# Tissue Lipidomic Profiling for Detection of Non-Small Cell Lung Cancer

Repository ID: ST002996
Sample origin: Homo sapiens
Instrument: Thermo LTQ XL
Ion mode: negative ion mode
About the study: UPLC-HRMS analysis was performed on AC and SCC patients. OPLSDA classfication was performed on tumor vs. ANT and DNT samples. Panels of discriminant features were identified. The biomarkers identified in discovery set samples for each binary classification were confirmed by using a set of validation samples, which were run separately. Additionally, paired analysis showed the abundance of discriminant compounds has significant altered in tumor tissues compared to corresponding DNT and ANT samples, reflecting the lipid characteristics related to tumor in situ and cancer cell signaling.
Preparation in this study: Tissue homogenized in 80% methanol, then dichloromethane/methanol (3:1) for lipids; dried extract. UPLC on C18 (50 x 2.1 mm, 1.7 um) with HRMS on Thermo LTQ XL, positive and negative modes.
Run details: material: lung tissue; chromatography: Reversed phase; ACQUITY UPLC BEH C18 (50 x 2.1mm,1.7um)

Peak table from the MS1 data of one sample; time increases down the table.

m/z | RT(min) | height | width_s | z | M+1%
125.023 | 4.41 | 3.1e4 | 21 | - | -
766.523 | 4.43 | 1.8e5 | 16 | 1 | 46
765.574 | 4.43 | 1.6e5 | 13 | 1 | 40
694.473 | 4.43 | 1.0e5 | 14 | - | -
662.477 | 4.43 | 7.8e4 | 15 | - | -
734.498 | 4.43 | 7.8e4 | 8 | - | -
196.983 | 4.43 | 7.7e4 | 32 | - | -
810.529 | 4.43 | 6.2e4 | 11 | - | -
126.018 | 4.43 | 4.9e4 | 7 | - | -
218.010 | 4.43 | 3.8e4 | 16 | - | -
149.045 | 4.43 | 3.7e4 | 15 | - | -
381.279 | 4.43 | 2.9e4 | 16 | - | -
156.065 | 4.43 | 2.9e4 | 11 | - | -
1058.164 | 4.45 | 2.5e5 | 11 | 2 | 106
819.437 | 4.45 | 9.4e4 | 16 | - | -
636.460 | 4.45 | 7.6e4 | 8 | - | -
781.570 | 4.45 | 6.3e4 | 13 | - | -
173.117 | 4.45 | 4.4e4 | 41 | - | -
444.360 | 4.45 | 4.3e4 | 11 | - | -
237.026 | 4.45 | 2.8e4 | 8 | - | -
1170.709 | 4.47 | 1.9e5 | 16 | - | -
129.856 | 4.47 | 4.4e4 | 18 | - | -
106.039 | 4.47 | 3.8e4 | 11 | - | -
693.470 | 4.49 | 2.5e5 | 15 | - | -
783.517 | 4.49 | 1.4e5 | 19 | 1 | 52
521.396 | 4.49 | 8.0e4 | 16 | - | -
739.477 | 4.49 | 6.5e4 | 16 | - | -
901.542 | 4.49 | 5.5e4 | 8 | - | -
552.462 | 4.51 | 4.7e5 | 11 | 1 | 38
813.537 | 4.51 | 1.6e5 | 11 | - | -
833.509 | 4.51 | 1.6e5 | 29 | 1 | 27
878.583 | 4.51 | 1.5e5 | 12 | 1 | 57
620.450 | 4.51 | 1.3e5 | 9 | 1 | 55
502.393 | 4.51 | 8.1e4 | 9 | - | -
1079.672 | 4.51 | 7.2e4 | 15 | - | -
795.455 | 4.51 | 7.1e4 | 8 | - | -
542.434 | 4.51 | 6.4e4 | 11 | - | -
1123.550 | 4.51 | 6.4e4 | 15 | - | -
1073.157 | 4.51 | 6.2e4 | 18 | - | -
129.744 | 4.51 | 4.5e4 | 22 | - | -
